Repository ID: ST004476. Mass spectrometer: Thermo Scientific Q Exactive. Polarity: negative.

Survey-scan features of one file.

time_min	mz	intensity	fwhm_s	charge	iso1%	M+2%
16.89	845.963	3.1e5	4	-	-	-
16.89	566.469	2.8e5	2	-	-	-
16.89	483.965	2.7e5	5	-	-	-
16.89	763.960	2.6e5	2	-	-	-
16.89	920.958	1.3e5	7	-	-	-
16.90	166.993	3.3e5	8	-	-	-
16.90	480.967	1.4e5	6	-	-	-
16.90	550.949	4.7e5	9	-	-	-
16.90	669.477	4.5e5	3	-	-	-
16.90	852.949	4.3e5	6	-	-	-
16.90	606.970	3.9e5	2	-	-	-
16.90	557.953	3.8e5	1	-	-	-
16.90	884.956	2.5e5	1	-	-	-
16.90	468.708	1.8e5	3	-	-	-
16.90	648.928	1.4e5	4	-	-	-
16.91	120.038	5.4e5	6	-	-	-
16.91	751.480	5.1e5	1	-	-	-
16.91	643.978	3.8e5	4	-	-	-
16.91	653.003	3.7e5	5	-	-	-
16.91	180.931	2.6e5	51	-	-	-
16.91	82.003	6.1e5	3	-	-	-
16.91	606.998	4.8e5	5	-	-	-
16.91	553.959	4.7e5	15	-	-	-
16.91	624.980	2.2e5	2	-	-	-
16.91	602.948	2.2e5	3	-	-	-
16.91	447.967	1.4e5	7	-	-	-
16.91	345.221	1.3e5	26	-	-	-
16.92	635.962	7.3e5	9	1	14	-
16.92	510.964	1.3e5	5	-	-	-
16.93	106.041	9.6e5	2	-	-	-
16.93	616.994	3.3e5	3	-	-	-
16.93	698.995	3.1e5	1	-	-	-
16.93	154.062	2.7e5	3	-	-	-
16.93	763.460	1.4e5	5	-	-	-
16.93	951.993	1.4e5	4	-	-	-
16.93	665.484	5.2e5	2	-	-	-
16.93	631.968	3.4e5	2	-	-	-
16.93	725.952	2.8e5	4	-	-	-
16.93	896.020	2.6e5	3	-	-	-
16.93	140.009	2.5e5	3	-	-	-
16.93	870.489	1.3e5	2	-	-	-
16.94	124.002	5.7e5	25	-	-	-
16.94	82.003	5.4e5	1	-	-	-
16.94	759.467	3.1e5	2	-	-	-
16.94	410.003	2.4e5	3	-	-	-
16.94	643.949	2.4e5	2	-	-	-
16.94	838.041	2.2e5	3	-	-	-
16.94	346.009	1.4e5	3	-	-	-
16.94	374.005	1.3e5	3	-	-	-
16.94	942.940	4.8e5	4	-	-	-
16.94	183.013	3.9e5	2	-	-	-
16.94	592.029	3.7e5	5	-	-	-
16.94	534.981	3.1e5	2	-	-	-
16.94	95.025	2.4e5	2	-	-	-
16.94	935.950	2.4e5	2	-	-	-
16.94	874.983	1.3e5	5	-	-	-
16.95	893.951	4.0e5	2	-	-	-
16.95	534.994	2.9e5	2	-	-	-
16.95	128.005	2.8e5	6	-	-	-
16.95	283.961	2.0e5	9	-	-	-
16.95	424.982	1.3e5	3	-	-	-
16.95	82.003	7.3e5	2	-	-	-
16.95	677.956	2.6e5	3	-	-	-
16.96	562.971	3.8e5	9	-	-	-
16.96	520.973	3.5e5	5	-	-	-
16.96	674.974	3.0e5	2	-	-	-
16.96	751.977	2.8e5	4	-	-	-
16.96	583.972	2.7e5	1	-	-	-
16.96	171.027	2.6e5	2	-	-	-
16.96	756.538	2.4e5	3	-	-	-
16.96	853.947	3.6e5	2	-	-	-
16.96	688.973	3.4e5	2	-	-	-
16.96	156.001	2.8e5	3	-	-	-
16.96	728.021	2.7e5	2	-	-	-
16.96	573.956	2.6e5	3	-	-	-
16.96	647.943	2.6e5	2	-	-	-
16.96	612.501	2.5e5	6	-	-	-
16.96	722.460	1.5e5	5	-	-	-
16.96	792.976	1.3e5	3	-	-	-
16.97	714.955	3.7e5	3	-	-	-
16.97	459.095	3.1e5	3	-	-	-
16.97	280.978	2.6e5	7	-	-	-
16.97	555.015	1.3e5	2	-	-	-
16.97	561.975	5.4e5	9	-	-	-
16.97	741.006	3.4e5	2	-	-	-
16.97	659.978	2.8e5	2	-	-	-
16.97	795.973	2.4e5	4	-	-	-
16.97	261.979	2.4e5	2	-	-	-
16.97	562.476	1.4e5	4	-	-	-
16.98	694.506	3.7e5	2	-	-	-
16.98	583.981	3.5e5	1	-	-	-
16.98	141.052	3.4e5	11	-	-	-
16.98	155.032	3.4e5	10	-	-	-
16.98	729.944	2.8e5	9	-	-	-
16.98	412.967	2.3e5	2	-	-	-
16.98	764.026	1.4e5	4	-	-	-
16.98	770.947	4.8e5	4	-	-	-
16.98	747.986	2.5e5	2	-	-	-
16.99	591.969	4.5e5	5	-	-	-
16.99	616.984	4.3e5	2	-	-	-
16.99	295.089	4.2e5	7	-	-	-
16.99	576.997	3.4e5	3	-	-	-
16.99	140.009	3.3e5	2	-	-	-
16.99	451.988	3.3e5	3	-	-	-
16.99	802.954	3.3e5	2	-	-	-
16.99	647.972	3.0e5	3	-	-	-
16.99	636.993	3.0e5	3	-	-	-
16.99	681.459	2.8e5	2	-	-	-
16.99	891.522	2.7e5	3	-	-	-
16.99	741.980	1.3e5	7	-	-	-
16.99	655.959	1.3e5	4	-	-	-
16.99	112.986	3.7e5	1	-	-	-
16.99	636.462	3.4e5	2	-	-	-
16.99	903.504	2.7e5	3	-	-	-
16.99	542.967	2.5e5	3	-	-	-
17.00	83.025	5.8e5	2	-	-	-
17.00	756.039	5.5e5	2	-	-	-
17.00	910.991	4.9e5	4	-	-	-
17.00	673.972	3.8e5	6	-	-	-
17.00	742.955	1.4e5	2	-	-	-
17.00	545.972	9.9e5	22	-	-	-
17.00	755.975	4.6e5	8	-	-	-
17.00	554.991	3.9e5	11	-	-	-
17.00	377.092	3.5e5	5	-	-	-
17.00	109.041	3.4e5	5	-	-	-
17.00	537.016	3.4e5	5	-	-	-
17.00	140.982	3.3e5	4	-	-	-
17.00	603.974	2.7e5	7	-	-	-
17.00	542.480	2.2e5	4	-	-	-
17.00	91.030	1.5e5	3	-	-	-
17.00	410.003	1.3e5	4	-	-	-
17.01	747.486	4.7e5	4	-	-	-
17.01	624.982	3.1e5	4	-	-	-
17.01	882.472	2.9e5	3	-	-	-
17.01	525.998	2.6e5	6	-	-	-
17.01	554.038	1.5e5	4	-	-	-
17.01	263.152	1.3e5	3	-	-	-
17.01	125.993	1.3e5	4	-	-	-
17.02	717.966	7.5e5	12	-	-	-
17.02	602.976	4.2e5	10	-	-	-
17.02	639.957	4.1e5	2	-	-	-
17.02	841.968	3.6e5	2	-	-	-
17.02	103.040	1.3e5	5	-	-	-
17.02	493.491	4.0e5	1	-	-	-
17.02	565.968	3.2e5	3	-	-	-
17.02	725.951	3.2e5	4	-	-	-
17.02	718.958	3.1e5	2	-	-	-
17.02	715.539	2.7e5	2	-	-	-
17.02	570.960	2.5e5	3	-	-	-
17.02	896.018	1.3e5	3	-	-	-
17.03	82.003	6.2e5	2	-	-	-
17.03	591.969	3.7e5	2	1	31	-
17.03	180.038	2.7e5	2	-	-	-
17.03	427.964	1.5e5	5	-	-	-
17.03	956.487	1.2e5	4	-	-	-
17.03	97.027	3.5e5	2	-	-	-
17.03	669.971	2.9e5	3	-	-	-
17.03	483.965	2.5e5	4	-	-	-
17.03	595.462	2.5e5	4	-	-	-
17.04	451.988	5.6e5	2	-	-	-
17.04	720.950	3.5e5	6	-	-	-
17.04	759.963	3.4e5	2	-	-	-
17.04	156.927	1.4e5	3	-	-	-
17.04	520.973	3.0e5	3	-	-	-
17.04	695.006	2.6e5	4	-	-	-
17.04	374.005	2.2e5	7	-	-	-
17.05	651.010	4.3e5	6	-	-	-
17.05	951.993	3.1e5	2	-	-	-
17.05	488.983	1.4e5	3	-	-	-
17.05	682.024	1.3e5	3	-	-	-
17.05	541.979	8.2e5	9	-	-	-
17.05	740.976	7.4e5	38	-	-	-
17.05	628.476	6.2e5	2	-	-	-
17.05	386.787	5.6e5	12	-	-	-
17.05	838.954	4.0e5	2	-	-	-
17.05	796.957	2.8e5	3	-	-	-
17.05	845.463	2.6e5	9	2	154	-
17.05	696.932	2.2e5	8	-	-	-
17.05	755.474	1.6e5	2	-	-	-
17.05	808.981	1.6e5	2	-	-	-
17.05	920.959	1.2e5	5	-	-	-
17.06	822.979	9.2e5	12	-	-	-
17.06	676.964	7.1e5	6	1	22	-
17.06	386.782	6.8e5	11	-	-	-
17.06	751.979	3.0e5	3	-	-	-
17.06	505.471	2.5e5	2	-	-	-
17.06	621.999	1.5e5	3	-	-	-
17.06	592.967	1.5e5	3	-	-	-
17.06	626.943	1.4e5	5	-	-	-
17.06	344.809	1.4e5	22	-	-	-
17.06	129.092	1.3e5	4	-	-	-
17.06	82.003	7.4e5	3	-	-	-
17.06	386.776	6.7e5	12	-	-	-
17.06	914.985	6.5e5	5	-	-	-
17.06	860.937	3.9e5	14	-	-	-
17.06	805.029	3.9e5	1	-	-	-
17.06	521.969	3.6e5	5	-	-	-
17.06	884.955	2.9e5	2	-	-	-
17.06	636.994	2.7e5	3	-	-	-
17.06	459.094	2.4e5	4	-	-	-
17.06	763.461	1.6e5	3	-	-	-
17.06	874.984	1.6e5	3	-	-	-
17.06	889.957	1.5e5	2	-	-	-
17.06	824.992	1.4e5	2	-	-	-
17.07	803.961	5.3e5	2	-	-	-
17.07	583.481	4.9e5	4	-	-	-
17.07	471.984	4.2e5	2	-	-	-
17.07	852.949	4.2e5	5	-	-	-
17.07	632.952	4.1e5	4	-	-	-
17.07	616.994	3.6e5	2	-	-	-
17.07	794.965	3.5e5	5	-	-	-
17.07	447.967	2.3e5	5	-	-	-
17.07	896.018	2.1e5	5	-	-	-
17.07	833.982	1.5e5	5	-	-	-
17.07	524.938	1.4e5	3	-	-	-
17.07	973.027	1.3e5	4	-	-	-
17.07	654.003	1.2e5	2	-	-	-
17.07	799.968	6.8e5	15	-	-	-
17.07	389.005	6.3e5	21	-	-	-
17.07	713.970	3.9e5	3	-	-	-
17.07	685.976	2.5e5	3	-	-	-
17.07	240.973	2.5e5	5	-	-	-
17.07	512.957	2.1e5	1	-	-	-
17.08	869.990	5.8e5	5	-	-	-
17.08	886.464	3.1e5	4	-	-	-
17.08	811.948	2.7e5	2	-	-	-
17.08	777.008	2.2e5	2	-	-	-
17.08	684.978	1.4e5	2	-	-	-
17.08	624.482	5.2e5	13	-	-	-
17.08	595.491	3.6e5	2	-	-	-
17.08	631.968	3.3e5	7	-	-	-
17.08	797.542	3.0e5	5	-	-	-
17.08	877.975	2.3e5	2	-	-	-
17.08	701.991	1.3e5	3	-	-	-
17.08	638.946	1.3e5	4	-	-	-
17.09	860.994	5.4e5	6	-	-	-
17.09	87.045	2.7e5	2	-	-	-
17.09	132.056	1.5e5	3	-	-	-
17.09	870.491	4.1e5	3	-	-	-
17.09	494.995	3.5e5	4	-	-	-
17.09	674.975	3.2e5	4	-	-	-
17.09	468.701	3.1e5	8	-	-	-
17.09	729.975	2.9e5	4	-	-	-
17.09	655.959	2.8e5	3	-	-	-
17.09	764.528	2.6e5	5	-	-	-
17.09	265.074	1.6e5	2	-	-	-
17.09	774.972	1.5e5	2	-	-	-
17.09	509.968	1.5e5	2	-	-	-
17.09	783.993	1.4e5	4	-	-	-
17.09	245.997	1.3e5	5	-	-	-
17.10	101.061	4.2e5	2	-	-	-
17.10	377.092	3.6e5	5	-	-	-
17.10	677.965	2.6e5	4	-	-	-
17.10	928.030	1.3e5	3	-	-	-
17.10	821.502	6.1e5	7	-	-	-
17.10	628.975	5.3e5	2	-	-	-
17.10	562.971	3.1e5	4	-	-	-
17.10	424.982	2.9e5	2	-	-	-
17.10	807.954	2.4e5	5	-	-	-
17.10	643.949	1.4e5	2	-	-	-
17.10	619.019	1.3e5	3	-	-	-
17.11	840.969	6.6e5	2	-	-	-
17.11	554.489	5.5e5	3	-	-	-
17.11	681.960	3.1e5	2	-	-	-
17.11	956.487	2.9e5	5	-	-	-
17.11	504.995	2.5e5	12	-	-	-
17.11	910.991	5.6e5	3	-	-	-
17.11	612.001	5.2e5	2	-	-	-
17.11	546.473	4.8e5	2	-	-	-
17.11	226.027	3.4e5	7	-	-	-
17.11	879.544	3.3e5	2	-	-	-
17.11	330.999	3.0e5	6	-	-	-
17.11	751.976	3.0e5	3	-	-	-
17.11	595.463	2.6e5	2	-	-	-
17.11	466.954	1.6e5	3	-	-	-
17.11	280.985	1.3e5	2	-	-	-
17.11	171.027	1.3e5	5	-	-	-
17.11	358.953	1.3e5	3	-	-	-
17.11	542.967	1.3e5	2	-	-	-
17.12	387.271	7.3e5	11	-	-	-
17.12	561.975	5.0e5	4	-	-	-
17.12	183.013	4.1e5	11	-	-	-
17.12	764.026	3.7e5	4	-	-	-
17.12	542.480	3.0e5	4	-	-	-
17.12	469.351	2.7e5	5	-	-	-
17.12	624.972	1.4e5	2	-	-	-
17.12	718.466	5.1e5	4	-	-	-
17.12	669.969	3.6e5	2	-	-	-
17.12	882.969	3.0e5	2	-	-	-
17.12	633.536	2.8e5	2	-	-	-
17.13	963.974	3.1e5	2	-	-	-
17.13	592.976	2.8e5	3	-	-	-
17.13	682.024	2.8e5	3	-	-	-
17.13	846.029	2.5e5	2	-	-	-
17.13	717.016	6.5e5	27	-	-	-
17.13	130.088	2.4e5	2	-	-	-
17.13	729.944	2.3e5	3	-	-	-
17.13	154.062	1.8e5	2	-	-	-
17.13	851.024	1.5e5	3	-	-	-
17.14	653.003	8.1e5	12	-	-	-
17.14	144.024	5.9e5	14	-	-	-
17.14	665.484	5.1e5	4	-	-	-
17.14	829.489	4.2e5	1	2	71	-
17.14	923.470	2.8e5	2	-	-	-
17.14	263.149	2.6e5	37	-	-	-
17.14	524.967	2.3e5	2	-	-	-
17.14	945.008	2.3e5	3	-	-	-
17.14	952.494	1.6e5	7	-	-	-
17.14	240.973	1.5e5	2	-	-	-
17.14	156.001	1.3e5	3	-	-	-
17.14	803.960	5.7e5	2	-	-	-
17.14	569.006	5.6e5	20	-	-	-
17.14	755.975	5.1e5	2	-	-	-
17.14	471.984	4.9e5	2	-	-	-
17.14	977.020	3.3e5	2	-	-	-
17.14	180.037	2.9e5	5	-	-	-
17.14	166.993	2.8e5	4	-	-	-
17.14	804.462	2.7e5	2	-	-	-
17.15	828.988	9.9e5	9	1	30	-
17.15	82.003	7.1e5	3	-	-	-
17.15	493.492	4.4e5	3	-	-	-
17.15	944.505	4.3e5	1	-	-	-
17.15	115.076	4.0e5	7	-	-	-
17.15	307.003	3.2e5	2	-	-	-
17.15	811.948	2.5e5	3	-	-	-
17.15	555.014	1.6e5	3	-	-	-
17.15	434.948	1.6e5	3	-	-	-
17.15	129.092	1.5e5	5	-	-	-
17.15	621.998	1.4e5	2	-	-	-
17.15	691.187	1.3e5	11	-	-	-
17.15	120.038	4.8e5	7	-	-	-
17.15	209.999	4.2e5	19	-	-	-
17.15	800.964	2.9e5	2	-	-	-
17.15	674.976	2.8e5	2	-	-	-
17.16	763.960	3.1e5	5	-	-	-
17.16	877.977	2.5e5	2	-	-	-
17.16	603.974	4.7e5	2	-	-	-
17.16	934.952	3.7e5	5	-	-	-
17.16	981.012	2.7e5	4	-	-	-
17.16	340.989	1.5e5	6	-	-	-
17.17	387.265	6.5e5	16	-	-	-
17.17	694.505	4.2e5	4	-	-	-
17.17	992.993	4.1e5	1	-	-	-
17.17	336.970	3.2e5	2	-	-	-
17.17	374.005	2.7e5	7	-	-	-
17.17	694.950	1.5e5	3	-	-	-
17.17	509.987	1.4e5	2	-	-	-
17.17	83.025	4.5e5	6	-	-	-
17.17	815.015	1.3e5	3	-	-	-
17.18	455.013	5.8e5	29	-	-	-
17.18	451.988	4.3e5	5	-	-	-
17.18	837.979	3.9e5	3	-	-	-
17.18	665.983	3.8e5	4	-	-	-
17.18	911.491	2.6e5	2	-	-	-
17.18	927.466	2.5e5	4	-	-	-
17.18	143.999	2.4e5	4	-	-	-
17.18	696.930	1.4e5	3	-	-	-
17.18	694.004	8.4e5	20	-	-	-
17.18	386.781	7.7e5	8	-	-	-
17.18	895.017	7.1e5	29	-	-	-
17.18	171.027	3.1e5	2	-	-	-
17.18	100.004	1.6e5	6	-	-	-
17.18	729.945	1.6e5	3	-	-	-
17.18	654.002	1.5e5	3	-	-	-
17.19	758.967	7.2e5	5	-	-	-
17.19	951.992	5.0e5	2	-	-	-
17.19	747.487	4.4e5	5	-	-	-
17.19	804.462	4.2e5	2	-	-	-
17.19	814.017	4.1e5	3	-	-	-
17.19	682.024	4.1e5	2	-	-	-
17.19	156.001	4.0e5	1	-	-	-
17.19	736.005	3.0e5	2	-	-	-
17.19	344.809	1.6e5	19	-	-	-
17.19	550.617	1.3e5	9	-	-	-
17.19	616.997	6.3e5	7	-	-	-
17.19	635.991	6.2e5	13	-	-	-
17.19	833.483	5.9e5	14	-	-	-
17.19	390.034	5.1e5	7	-	-	-
17.19	677.466	3.7e5	2	-	-	-
17.19	904.982	3.4e5	5	-	-	-
17.19	742.991	2.8e5	5	-	-	-
17.19	726.980	2.5e5	5	-	-	-
17.19	410.004	1.5e5	2	-	-	-
17.19	227.004	1.4e5	4	-	-	-
17.20	387.270	8.3e5	4	-	-	-
17.20	881.971	6.9e5	3	-	-	-
17.20	669.477	6.8e5	11	-	-	-
17.20	83.025	5.7e5	2	-	-	-
17.20	932.526	4.7e5	4	-	-	-
17.20	537.016	4.4e5	4	-	-	-
17.20	688.973	4.0e5	2	-	-	-
17.20	612.502	3.3e5	3	-	-	-
17.20	201.020	1.2e5	3	-	-	-
17.20	922.972	4.3e5	8	-	-	-
17.20	144.025	3.9e5	3	-	-	-
17.20	845.464	3.2e5	7	-	-	-
17.20	823.983	1.3e5	2	-	-	-
17.20	896.021	1.3e5	6	-	-	-
17.20	447.967	1.3e5	3	-	-	-
17.20	358.953	1.3e5	3	-	-	-
